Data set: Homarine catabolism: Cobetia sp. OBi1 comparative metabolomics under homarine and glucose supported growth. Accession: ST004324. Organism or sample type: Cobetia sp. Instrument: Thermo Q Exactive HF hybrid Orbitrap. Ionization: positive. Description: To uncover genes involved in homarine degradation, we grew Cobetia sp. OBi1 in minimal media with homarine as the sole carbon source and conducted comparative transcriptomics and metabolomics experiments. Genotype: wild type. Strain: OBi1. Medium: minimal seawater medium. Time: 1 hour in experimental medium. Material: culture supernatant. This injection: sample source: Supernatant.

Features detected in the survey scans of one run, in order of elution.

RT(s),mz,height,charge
805,180.109,1.3e5,-
805,158.986,9.5e4,-
805,340.084,8.7e4,-
805,140.082,6.2e4,-
805,100.051,4.9e4,-
805,114.067,4.2e4,-
805,163.098,4.1e4,-
805,148.061,3.8e4,-
805,129.103,3.7e4,-
805,126.103,3.7e4,-
805,128.082,3.5e4,-
805,323.057,3.4e4,-
805,151.098,3.2e4,-
805,167.093,3.0e4,-
805,99.092,2.9e4,-
805,150.103,2.6e4,-
805,153.077,2.3e4,-
805,130.061,2.3e4,-
805,207.124,2.2e4,-
805,227.860,1.8e4,-
808,401.887,1.9e4,-
808,452.882,1.8e4,-
808,280.984,1.7e4,-
808,249.962,2.1e4,-
809,457.880,1.9e4,-
809,244.933,1.7e4,-
810,202.922,3.9e4,-
811,78.956,3.0e4,-
811,297.961,2.2e4,-
811,218.937,1.8e4,-
811,478.866,1.7e4,-
812,168.946,1.8e4,-
813,81.045,9.1e4,-
813,163.033,2.2e4,-
813,210.930,2.1e4,-
813,278.904,2.0e4,-
814,203.956,5.2e4,-
814,197.009,3.0e4,-
815,186.944,2.7e4,-
815,399.892,2.2e4,-
816,61.062,3.0e4,-
817,230.917,2.4e4,-
820,239.923,3.1e4,-
821,71.061,1.3e5,-
821,223.945,2.2e4,-
821,498.856,1.8e4,-
821,354.051,1.7e4,-
823,122.082,1.3e5,-
823,240.957,5.3e4,-
823,180.895,3.2e4,-
824,93.045,3.2e4,-
824,204.913,2.0e4,-
824,281.983,1.8e4,-
826,164.921,1.4e5,-
826,104.108,2.8e4,-
826,500.987,2.0e4,-
827,224.979,4.9e4,-
827,134.967,2.3e4,-
827,222.950,2.1e4,-
827,216.095,2.0e4,-
828,70.066,1.1e5,-
828,112.062,9.9e4,-
828,140.144,2.2e4,-
829,106.053,3.1e4,-
829,330.953,1.9e4,-
829,84.081,1.8e4,-
829,217.007,1.8e4,-
829,232.985,1.6e4,-
830,71.061,1.3e5,-
830,381.038,4.9e4,-
830,85.052,1.9e4,-
830,141.139,1.8e4,-
830,97.051,2.1e4,-
832,284.870,2.0e4,-
832,98.061,1.8e4,-
833,184.949,3.8e4,-
833,118.087,1.5e5,-
833,257.092,3.6e4,-
833,158.913,3.2e4,-
833,270.148,3.2e4,-
834,338.924,5.3e4,-
834,382.838,3.4e4,-
834,285.964,3.0e4,-
834,98.985,2.2e4,-
834,167.155,1.7e4,-
834,70.041,1.6e4,-
835,401.870,1.7e4,-
835,113.046,1.7e4,-
835,133.064,1.7e4,-
836,412.892,3.0e4,-
836,191.010,2.9e4,-
837,144.081,1.7e4,-
838,71.061,1.4e5,-
838,134.072,1.7e4,-
839,97.077,1.2e5,-
839,95.025,1.1e5,-
839,81.045,1.1e5,1
840,601.854,1.7e4,-
841,470.882,3.5e4,-
841,372.927,2.3e4,-
841,535.992,1.9e4,-
841,416.043,1.8e4,-
841,711.892,1.7e4,-
842,252.977,1.0e5,-
842,707.998,3.2e4,-
842,712.954,2.6e4,-
843,248.022,1.5e5,-
843,71.061,1.3e5,-
843,86.061,8.6e4,-
843,363.016,6.4e4,-
843,593.004,4.8e4,-
843,323.057,2.6e4,-
843,596.898,2.4e4,-
844,597.960,5.0e4,-
844,602.915,2.6e4,-
844,246.021,2.1e4,-
844,531.036,1.8e4,-
845,137.983,1.3e5,-
845,478.010,5.6e4,-
845,367.972,5.1e4,-
845,481.904,4.6e4,-
845,230.995,4.1e4,-
845,450.888,2.9e4,-
845,217.077,2.4e4,-
846,482.966,4.3e4,-
846,366.910,3.5e4,-
846,465.926,3.3e4,-
846,235.951,2.3e4,-
846,276.965,2.1e4,-
846,407.936,2.1e4,-
846,580.920,1.7e4,-
847,333.969,4.7e4,-
847,186.055,3.9e4,-
847,179.010,3.8e4,-
847,301.049,3.2e4,-
847,106.053,2.9e4,-
847,487.921,2.8e4,-
848,306.004,3.0e4,-
849,71.061,1.4e5,-
849,257.933,5.6e4,-
849,292.942,4.5e4,-
849,486.859,3.1e4,-
849,317.992,2.3e4,-
849,420.998,1.7e4,-
850,310.960,4.4e4,-
850,220.916,2.7e4,-
850,218.975,5.2e4,-
850,202.998,3.7e4,-
850,417.847,2.9e4,-
850,401.870,1.9e4,-
850,446.930,1.8e4,-
852,262.888,1.5e5,-
852,260.002,1.4e5,-
852,183.965,1.0e5,-
852,244.024,9.3e4,1
852,278.862,3.6e4,-
852,322.947,2.8e4,-
852,166.015,2.6e4,-
852,240.906,2.0e4,-
852,451.885,1.6e4,-
853,297.898,2.4e4,-
854,143.082,5.8e4,-
854,284.870,2.4e4,-
854,180.109,2.3e4,-
854,85.040,1.7e4,-
854,151.098,1.6e4,-
854,62.983,7.6e4,-
854,281.984,2.8e4,-
854,303.902,1.9e4,-
855,122.082,1.3e5,-
855,240.957,6.8e4,-
855,224.979,5.8e4,-
855,284.164,5.0e4,-
855,239.923,4.6e4,-
855,180.895,3.5e4,-
855,204.913,2.8e4,-
856,164.921,1.5e5,-
856,313.997,4.2e4,-
856,223.945,3.1e4,-
856,498.856,1.7e4,-
857,238.889,1.8e4,-
860,272.970,9.5e4,-
863,140.986,1.9e4,-
863,121.029,1.6e4,-
865,71.061,1.3e5,-
866,122.082,1.3e5,-
867,469.939,1.6e4,-
874,122.082,1.3e5,-
874,262.092,2.9e4,-
874,128.107,1.8e4,-
875,105.043,6.7e4,-
876,86.061,9.8e4,-
878,211.011,1.7e4,-
878,305.919,1.7e4,-
879,474.894,2.5e4,-
879,383.400,1.9e4,-
887,401.887,2.0e4,-
888,71.061,1.3e5,-
889,341.104,4.7e4,-
891,122.082,1.2e5,-
